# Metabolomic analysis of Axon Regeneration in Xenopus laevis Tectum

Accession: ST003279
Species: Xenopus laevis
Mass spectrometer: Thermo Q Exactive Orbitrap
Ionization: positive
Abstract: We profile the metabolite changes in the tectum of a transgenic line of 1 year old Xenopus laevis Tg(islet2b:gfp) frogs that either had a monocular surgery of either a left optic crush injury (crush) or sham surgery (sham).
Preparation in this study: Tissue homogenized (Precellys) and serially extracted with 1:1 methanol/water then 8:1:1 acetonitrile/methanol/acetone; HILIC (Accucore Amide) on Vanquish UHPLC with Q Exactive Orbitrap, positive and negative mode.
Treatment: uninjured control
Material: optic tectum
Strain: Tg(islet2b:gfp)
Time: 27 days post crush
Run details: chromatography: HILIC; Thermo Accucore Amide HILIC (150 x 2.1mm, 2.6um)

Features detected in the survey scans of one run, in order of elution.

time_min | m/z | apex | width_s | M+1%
1.41 | 233.0781 | 3.6e5 | 5 | -
1.41 | 331.2082 | 3.5e5 | 4 | -
1.41 | 330.3147 | 3.5e5 | 4 | 32
1.41 | 144.9819 | 3.3e5 | 5 | -
1.41 | 520.3315 | 3.3e5 | 4 | 20
1.41 | 368.4241 | 3.2e5 | 4 | -
1.41 | 111.0918 | 3.1e5 | 5 | -
1.41 | 242.2837 | 3.0e5 | 4 | -
1.41 | 742.4485 | 3.0e5 | 4 | 26
1.41 | 81.0452 | 3.0e5 | 4 | -
1.41 | 366.2913 | 2.9e5 | 4 | 16
1.41 | 371.0913 | 2.9e5 | 4 | 35
1.41 | 280.2993 | 2.9e5 | 4 | -
1.41 | 100.1124 | 2.8e5 | 4 | -
1.41 | 254.2836 | 2.7e5 | 4 | -
1.41 | 102.1280 | 2.7e5 | 5 | -
1.41 | 729.4165 | 2.7e5 | 4 | -
1.41 | 119.1179 | 2.6e5 | 5 | -
1.41 | 342.1009 | 2.6e5 | 5 | -
1.41 | 251.1848 | 2.6e5 | 5 | -
1.41 | 541.2610 | 2.6e5 | 4 | -
1.41 | 338.2600 | 2.5e5 | 4 | -
1.41 | 571.2994 | 2.5e5 | 4 | 49
1.41 | 393.2849 | 2.5e5 | 5 | 21
1.41 | 564.3574 | 2.5e5 | 4 | -
1.41 | 155.1442 | 2.4e5 | 4 | -
1.41 | 228.2317 | 2.4e5 | 4 | -
1.41 | 285.3273 | 2.4e5 | 4 | 32
1.41 | 763.3775 | 2.4e5 | 4 | 31
1.41 | 71.0820 | 2.4e5 | 4 | -
1.41 | 615.3252 | 2.4e5 | 4 | 34
1.41 | 387.0861 | 2.2e5 | 4 | -
1.41 | 81.9883 | 2.2e5 | 4 | -
1.41 | 123.0791 | 2.2e5 | 4 | -
1.41 | 299.3051 | 2.2e5 | 4 | -
1.41 | 114.1278 | 2.2e5 | 4 | -
1.41 | 172.1692 | 2.2e5 | 4 | -
1.41 | 405.2601 | 2.1e5 | 4 | -
1.41 | 174.1485 | 2.1e5 | 6 | -
1.41 | 91.0545 | 2.1e5 | 4 | -
1.41 | 449.3474 | 2.0e5 | 4 | -
1.41 | 121.9744 | 2.0e5 | 4 | -
1.41 | 481.2607 | 2.0e5 | 4 | -
1.41 | 115.1230 | 2.0e5 | 4 | -
1.41 | 465.2602 | 1.9e5 | 5 | -
1.41 | 625.3906 | 1.9e5 | 4 | 23
1.41 | 499.2210 | 1.9e5 | 4 | -
1.41 | 200.2005 | 1.9e5 | 5 | -
1.41 | 127.1229 | 1.9e5 | 4 | -
1.41 | 270.3148 | 1.9e5 | 4 | -
1.41 | 160.1329 | 1.8e5 | 4 | -
1.41 | 214.2161 | 1.8e5 | 4 | -
1.41 | 398.2404 | 1.8e5 | 3 | -
1.41 | 108.0810 | 1.8e5 | 4 | -
1.41 | 368.3513 | 1.8e5 | 4 | -
1.41 | 285.2894 | 1.8e5 | 4 | -
1.41 | 271.2738 | 1.8e5 | 4 | -
1.41 | 460.2678 | 1.7e5 | 5 | -
1.41 | 773.4427 | 1.7e5 | 6 | -
1.41 | 786.4742 | 1.7e5 | 4 | 43
1.41 | 242.2473 | 1.7e5 | 4 | -
1.41 | 391.1926 | 1.7e5 | 5 | -
1.41 | 148.0965 | 1.6e5 | 5 | -
1.41 | 434.2656 | 1.6e5 | 4 | -
1.41 | 150.1275 | 1.6e5 | 4 | -
1.41 | 129.1385 | 1.6e5 | 4 | -
1.41 | 526.4300 | 1.6e5 | 4 | -
1.41 | 312.3617 | 1.5e5 | 5 | -
1.41 | 272.2940 | 1.5e5 | 4 | -
1.41 | 255.1561 | 1.5e5 | 4 | -
1.41 | 482.4038 | 1.5e5 | 4 | -
1.41 | 479.3578 | 1.5e5 | 6 | -
1.41 | 276.2681 | 1.5e5 | 4 | -
1.41 | 340.3566 | 1.5e5 | 4 | -
1.41 | 659.3510 | 1.5e5 | 4 | -
1.41 | 222.1695 | 1.5e5 | 4 | -
1.41 | 303.1408 | 1.5e5 | 4 | -
1.41 | 369.4273 | 1.5e5 | 4 | -
1.41 | 301.0744 | 1.5e5 | 7 | -
1.41 | 389.2497 | 1.4e5 | 4 | -
1.41 | 439.2210 | 1.4e5 | 4 | -
1.41 | 186.1849 | 1.4e5 | 5 | -
1.41 | 126.0913 | 1.4e5 | 5 | -
1.41 | 525.2868 | 1.4e5 | 4 | -
1.41 | 585.2869 | 1.3e5 | 5 | -
1.41 | 356.3150 | 1.3e5 | 4 | -
1.41 | 122.0964 | 1.3e5 | 5 | -
1.41 | 316.3202 | 1.3e5 | 4 | -
1.41 | 453.1659 | 1.3e5 | 6 | -
1.41 | 144.1381 | 1.3e5 | 5 | -
1.41 | 342.2113 | 1.3e5 | 4 | -
1.41 | 116.1435 | 1.3e5 | 4 | -
1.41 | 130.1225 | 1.2e5 | 4 | -
1.41 | 569.3125 | 1.2e5 | 6 | -
1.41 | 195.1488 | 1.2e5 | 4 | -
1.41 | 340.3928 | 1.2e5 | 5 | -
1.41 | 443.3330 | 1.2e5 | 4 | -
1.41 | 101.1076 | 1.2e5 | 5 | -
1.41 | 210.1331 | 1.2e5 | 5 | -
1.41 | 452.3202 | 1.2e5 | 6 | -
